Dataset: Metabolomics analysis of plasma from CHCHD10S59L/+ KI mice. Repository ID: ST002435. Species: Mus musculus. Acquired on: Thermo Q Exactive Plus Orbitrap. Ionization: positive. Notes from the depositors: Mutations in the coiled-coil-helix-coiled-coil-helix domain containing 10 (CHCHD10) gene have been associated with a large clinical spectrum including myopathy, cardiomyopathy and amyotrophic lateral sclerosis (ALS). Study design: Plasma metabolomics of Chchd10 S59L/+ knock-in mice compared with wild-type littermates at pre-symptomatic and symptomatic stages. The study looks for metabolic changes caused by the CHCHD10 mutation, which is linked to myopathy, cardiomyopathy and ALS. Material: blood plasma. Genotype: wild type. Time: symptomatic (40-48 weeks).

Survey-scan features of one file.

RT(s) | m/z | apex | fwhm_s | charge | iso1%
147 | 167.044 | 3.9e5 | 7 | - | -
147 | 206.978 | 2.8e5 | 7 | - | -
147 | 225.991 | 2.8e5 | 6 | - | -
147 | 111.092 | 2.5e5 | 3 | - | -
147 | 165.047 | 1.2e6 | 9 | - | -
147 | 373.108 | 4.2e5 | 6 | - | -
147 | 67.055 | 3.8e5 | 6 | - | -
147 | 172.089 | 2.5e5 | 6 | - | -
148 | 394.208 | 4.2e5 | 14 | - | -
148 | 228.088 | 1.1e6 | 8 | - | -
148 | 191.044 | 1.0e6 | 8 | - | -
148 | 410.053 | 5.8e5 | 7 | - | -
148 | 138.011 | 4.1e5 | 8 | - | -
148 | 116.062 | 3.7e5 | 2 | - | -
148 | 480.279 | 3.3e5 | 7 | - | -
148 | 123.092 | 2.8e5 | 4 | - | -
148 | 160.061 | 2.6e5 | 16 | - | -
148 | 144.066 | 1.9e6 | 32 | - | -
148 | 294.004 | 8.0e5 | 8 | - | -
148 | 141.010 | 6.8e5 | 5 | - | -
148 | 125.001 | 3.1e5 | 7 | - | -
148 | 144.102 | 2.5e5 | 2 | - | -
148 | 61.041 | 1.9e6 | 2 | - | -
148 | 223.995 | 7.4e5 | 7 | - | -
148 | 207.027 | 4.4e5 | 3 | - | -
148 | 378.211 | 4.4e5 | 16 | - | -
148 | 528.345 | 3.5e5 | 5 | - | -
149 | 377.218 | 1.2e6 | 14 | - | -
149 | 139.051 | 3.3e5 | 6 | - | -
149 | 270.182 | 2.4e5 | 4 | - | -
149 | 145.050 | 1.2e6 | 7 | - | -
149 | 127.039 | 5.1e5 | 5 | - | -
149 | 233.983 | 4.3e5 | 13 | - | -
149 | 166.064 | 2.5e5 | 2 | - | -
149 | 85.029 | 1.3e6 | 7 | - | -
149 | 74.061 | 8.3e5 | 103 | - | -
149 | 199.101 | 3.1e5 | 7 | - | -
150 | 109.029 | 2.5e5 | 5 | - | -
150 | 466.177 | 6.8e5 | 7 | - | -
150 | 97.029 | 6.6e5 | 5 | - | -
150 | 126.022 | 6.2e5 | 4 | - | -
150 | 192.033 | 3.2e5 | 5 | - | -
150 | 211.062 | 3.1e5 | 5 | - | -
150 | 360.151 | 2.6e5 | 3 | - | -
150 | 423.432 | 8.2e5 | 3 | - | -
151 | 163.061 | 5.4e5 | 6 | - | -
151 | 224.174 | 5.0e5 | 5 | - | -
151 | 245.268 | 3.5e5 | 3 | - | -
151 | 445.254 | 3.3e5 | 13 | - | -
151 | 106.087 | 1.7e6 | 3 | - | -
151 | 420.236 | 9.7e5 | 4 | 1 | 22
151 | 168.033 | 3.7e5 | 4 | - | -
151 | 232.119 | 3.2e5 | 2 | - | -
151 | 392.211 | 1.1e6 | 13 | 1 | 38
151 | 365.107 | 6.7e5 | 5 | - | -
151 | 291.244 | 8.7e5 | 10 | - | -
151 | 303.156 | 2.6e5 | 6 | - | -
152 | 149.101 | 6.3e5 | 1 | - | -
152 | 223.145 | 1.0e6 | 7 | - | -
152 | 429.125 | 1.0e6 | 6 | - | -
152 | 430.117 | 3.4e5 | 5 | - | -
152 | 61.041 | 1.8e6 | 4 | - | -
152 | 221.166 | 6.5e5 | 7 | - | -
152 | 271.166 | 4.1e5 | 6 | - | -
152 | 220.082 | 2.5e5 | 7 | - | -
152 | 154.050 | 2.4e5 | 6 | - | -
153 | 244.264 | 1.5e6 | 14 | - | -
153 | 74.097 | 1.2e6 | 3 | - | -
153 | 403.206 | 9.4e5 | 8 | 1 | 25
153 | 449.150 | 4.4e5 | 10 | - | -
153 | 147.085 | 4.1e5 | 31 | - | -
153 | 128.062 | 2.6e5 | 1 | - | -
153 | 200.056 | 6.3e5 | 3 | - | -
153 | 185.129 | 4.1e5 | 5 | - | -
153 | 391.206 | 3.9e5 | 7 | - | -
153 | 126.092 | 3.1e5 | 6 | - | -
153 | 73.029 | 2.6e5 | 33 | - | -
153 | 311.159 | 2.5e5 | 6 | - | -
153 | 217.083 | 1.7e6 | 3 | 1 | 8
153 | 212.140 | 7.9e5 | 5 | - | -
153 | 143.118 | 4.5e5 | 5 | - | -
153 | 186.222 | 3.7e5 | 8 | - | -
153 | 152.107 | 2.5e5 | 5 | - | -
154 | 230.151 | 1.8e6 | 5 | 1 | 10
154 | 83.061 | 1.7e6 | 60 | - | -
154 | 429.114 | 1.7e6 | 5 | - | -
154 | 187.145 | 1.1e6 | 5 | - | -
154 | 199.181 | 9.9e5 | 8 | - | -
154 | 144.983 | 5.0e5 | 16 | - | -
154 | 251.085 | 3.8e5 | 7 | - | -
154 | 171.077 | 3.6e5 | 4 | - | -
154 | 84.045 | 3.0e5 | 5 | - | -
154 | 142.050 | 2.8e5 | 11 | - | -
154 | 238.094 | 9.2e5 | 3 | 1 | 13
154 | 151.116 | 8.7e5 | 33 | 1 | 9
154 | 130.050 | 6.1e5 | 4 | - | -
154 | 242.187 | 5.1e5 | 7 | - | -
154 | 213.124 | 5.1e5 | 5 | - | -
154 | 186.124 | 4.4e5 | 5 | - | -
154 | 249.070 | 2.5e5 | 6 | - | -
